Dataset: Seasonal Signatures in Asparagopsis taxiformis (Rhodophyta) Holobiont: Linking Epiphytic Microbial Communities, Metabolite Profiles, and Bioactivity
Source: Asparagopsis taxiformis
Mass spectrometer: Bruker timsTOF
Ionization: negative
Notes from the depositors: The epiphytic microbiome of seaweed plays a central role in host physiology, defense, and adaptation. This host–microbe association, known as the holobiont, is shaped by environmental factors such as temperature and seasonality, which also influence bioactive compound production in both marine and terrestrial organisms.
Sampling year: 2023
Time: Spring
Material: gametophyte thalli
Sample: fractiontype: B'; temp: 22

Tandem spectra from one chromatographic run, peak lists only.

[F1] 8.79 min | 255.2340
254.2222 15
255.2334 100

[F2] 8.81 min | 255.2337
254.2236 6
255.2349 100

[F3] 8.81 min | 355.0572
126.9059 97
355.0582 100

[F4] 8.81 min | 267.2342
267.2345 100

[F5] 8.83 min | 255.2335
255.2336 100

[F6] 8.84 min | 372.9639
256.5351 100

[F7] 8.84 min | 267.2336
267.2335 100

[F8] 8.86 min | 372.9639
305.1945 100

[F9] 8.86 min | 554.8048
126.9038 100

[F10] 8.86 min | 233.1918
233.1925 100

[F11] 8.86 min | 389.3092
126.9040 66
170.1228 100

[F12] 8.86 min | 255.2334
238.2239 3
255.2336 100

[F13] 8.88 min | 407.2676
389.2553 100
390.2535 13
390.2648 19
391.2586 10
407.2680 35

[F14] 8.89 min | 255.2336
254.2202 4
255.2338 100

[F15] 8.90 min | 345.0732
126.9047 100
345.0734 23

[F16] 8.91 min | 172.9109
154.9520 100

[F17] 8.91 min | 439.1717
126.9054 100

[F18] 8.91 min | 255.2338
254.2154 2
255.2332 100

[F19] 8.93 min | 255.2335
237.2228 1
255.2331 100

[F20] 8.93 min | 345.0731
126.9045 100
343.2684 6
345.0739 37

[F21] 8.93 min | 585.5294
255.2334 100
256.2374 17

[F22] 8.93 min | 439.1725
126.9052 100

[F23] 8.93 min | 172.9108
136.9344 100

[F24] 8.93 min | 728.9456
126.9053 100
255.2334 52
256.2372 6
473.3815 4

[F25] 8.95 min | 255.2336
237.2226 1
255.2336 100

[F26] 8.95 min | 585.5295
255.2337 100
256.2371 16

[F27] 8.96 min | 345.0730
126.9056 100
345.0735 26

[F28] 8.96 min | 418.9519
126.9054 18
255.2331 100
256.2376 20
257.2386 5

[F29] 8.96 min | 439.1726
126.9051 100

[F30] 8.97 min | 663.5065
126.9056 39
255.2339 100
256.2365 24
363.1873 6
389.2529 5
407.2664 80
408.2671 24
409.2662 10
455.9660 5
602.4371 5

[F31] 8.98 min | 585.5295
255.2336 100
256.2372 14

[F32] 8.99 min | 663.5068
126.9050 55
255.2336 100
256.2361 16
407.2664 63
408.2717 14

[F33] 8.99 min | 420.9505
113.0254 47
126.9044 100
255.2324 63
256.2357 42
420.9549 55

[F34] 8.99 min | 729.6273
126.9054 87
255.2337 100
256.2382 17
257.2385 5
473.3889 4

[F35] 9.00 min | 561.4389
126.9068 12
255.2341 100
256.2380 22
303.2339 12
304.2404 5
305.2502 7

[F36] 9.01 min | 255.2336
237.2248 1
255.2335 100

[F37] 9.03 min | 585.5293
255.2337 100
256.2370 16

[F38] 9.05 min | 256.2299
237.2229 100

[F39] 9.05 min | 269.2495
269.2488 100

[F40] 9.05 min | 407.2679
389.2560 100
390.2581 16
407.2657 30

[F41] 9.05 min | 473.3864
473.3868 100

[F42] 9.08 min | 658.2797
126.9054 100
256.2314 17
269.0373 15

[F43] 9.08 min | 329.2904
269.2495 7
311.2680 4
311.2805 5
313.2556 4
329.2884 100

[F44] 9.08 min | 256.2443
237.2249 100

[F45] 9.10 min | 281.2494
281.2489 100

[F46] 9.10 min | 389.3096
245.4458 100

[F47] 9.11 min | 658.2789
126.9055 100

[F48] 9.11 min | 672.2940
126.9043 100
284.2597 33
468.2576 26
670.6020 27

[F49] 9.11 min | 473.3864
126.9043 24
473.3827 100

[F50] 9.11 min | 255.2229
237.2249 100

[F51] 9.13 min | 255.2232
237.2231 100

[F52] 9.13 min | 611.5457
281.2492 100
282.2524 17

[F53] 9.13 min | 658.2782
126.9056 100
281.2477 26

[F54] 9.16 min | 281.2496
281.2496 100

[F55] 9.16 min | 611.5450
281.2496 100
282.2527 17

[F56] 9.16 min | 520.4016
112.9863 32
126.9053 89
126.9223 41
219.0894 34
281.2507 99
282.2480 32
282.2548 33
460.3833 99
461.3850 42
473.3870 100

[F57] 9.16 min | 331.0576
281.2507 7
282.2529 100
283.2564 22
329.2896 50
331.0568 23

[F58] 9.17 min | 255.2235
237.2235 100

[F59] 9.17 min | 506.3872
126.9062 100
264.2981 63
460.3811 79

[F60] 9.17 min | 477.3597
126.9070 100

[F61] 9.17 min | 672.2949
126.9052 100
281.2495 23
282.2861 15
282.2918 15
284.2640 27

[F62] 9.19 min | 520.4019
126.9056 48
239.0763 32
281.2504 69
282.2518 42
460.3813 100
461.3878 19
473.3869 63
474.3871 20

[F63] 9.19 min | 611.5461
281.2495 100
282.2537 15

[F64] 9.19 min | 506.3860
460.3867 100

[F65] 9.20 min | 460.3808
126.9059 23
460.3829 100

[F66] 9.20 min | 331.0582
126.9057 100
283.2480 27
284.2568 34
313.2580 15
314.2630 17
329.2910 47
331.0587 85

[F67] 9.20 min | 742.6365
126.9053 30
281.2503 100
282.2523 12

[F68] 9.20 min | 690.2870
112.9860 5
126.9047 50
255.2362 10
281.2494 100
282.2531 37
284.2588 26
407.2688 60
408.2670 7
409.2697 8

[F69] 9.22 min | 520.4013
239.0778 28
281.2488 55
457.3536 27
460.3799 85
473.3804 100

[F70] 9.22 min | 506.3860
126.9054 88
461.3707 100

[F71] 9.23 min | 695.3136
126.9048 36
695.3129 100

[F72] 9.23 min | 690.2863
126.9051 42
255.2318 15
281.2495 100
282.2538 32
284.2595 47
285.2661 9
407.2635 59
408.2564 12
408.2720 19
649.1381 11

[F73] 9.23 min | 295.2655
295.2647 100

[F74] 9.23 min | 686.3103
126.9051 100
202.8956 21
281.2362 21
281.2552 36
282.2532 26
641.5669 18

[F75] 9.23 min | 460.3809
443.3571 100

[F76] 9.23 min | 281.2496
263.2442 1
281.2499 100

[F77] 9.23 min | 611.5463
281.2498 100
282.2540 17

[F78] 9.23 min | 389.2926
295.2599 100

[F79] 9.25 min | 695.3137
126.9053 4
232.9234 1
285.1295 1
287.2223 1
316.9684 1
447.1391 2
693.4478 1
695.3145 100

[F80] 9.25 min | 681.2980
126.9050 30
173.8466 4
281.2532 6
447.1343 10
653.3035 4
654.3072 3
681.2968 100

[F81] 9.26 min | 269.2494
269.2503 100

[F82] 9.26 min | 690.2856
126.9061 57
172.8436 19
255.2337 16
281.2492 100
282.2536 43
284.2599 59
285.2628 20
407.2697 28
408.2750 28
642.5795 22

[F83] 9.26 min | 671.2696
126.9050 71
285.2629 24
671.2654 100

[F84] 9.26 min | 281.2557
281.2085 1
281.2498 100

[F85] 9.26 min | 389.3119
255.2334 100

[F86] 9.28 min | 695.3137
126.9052 5
216.8358 1
289.2253 1
297.1270 2
447.1356 2
588.0892 1
651.9005 1
653.2967 1
695.3126 100

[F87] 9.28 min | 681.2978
126.9050 33
172.8421 5
281.2439 4
447.1166 3
478.2890 3
653.2937 5
681.2964 100

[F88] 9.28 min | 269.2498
251.2414 2
269.2495 100

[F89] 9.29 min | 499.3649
125.0968 70
126.9059 40
169.0840 39
169.0880 37
187.0981 64
243.1233 23
243.1306 23
255.2353 100
256.2337 37
261.1317 51

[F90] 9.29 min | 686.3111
126.9055 100
281.2494 70
312.2920 36
641.5764 35

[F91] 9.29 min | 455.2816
101.0617 32
102.0630 9
126.9055 100
408.2727 7

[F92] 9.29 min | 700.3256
126.9039 60
281.2450 10
312.2910 100
313.2934 19
477.2839 11
496.2753 19
516.2932 25
641.5563 17
641.5740 32
698.3195 11

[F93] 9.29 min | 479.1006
126.9055 100
198.8418 5

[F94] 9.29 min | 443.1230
112.9865 14
126.9058 100
281.2501 59
365.1664 10

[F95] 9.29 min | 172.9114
154.9461 100

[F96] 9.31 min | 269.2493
251.2400 2
269.2495 100

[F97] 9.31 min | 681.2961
126.9052 100
281.2493 16
579.3020 10
681.2966 91

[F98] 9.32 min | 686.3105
126.9053 100
313.2997 26
641.5736 28

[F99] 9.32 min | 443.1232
126.9047 100
281.2493 24
282.2550 9
366.1681 7

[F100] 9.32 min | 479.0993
126.9050 100
196.8450 10
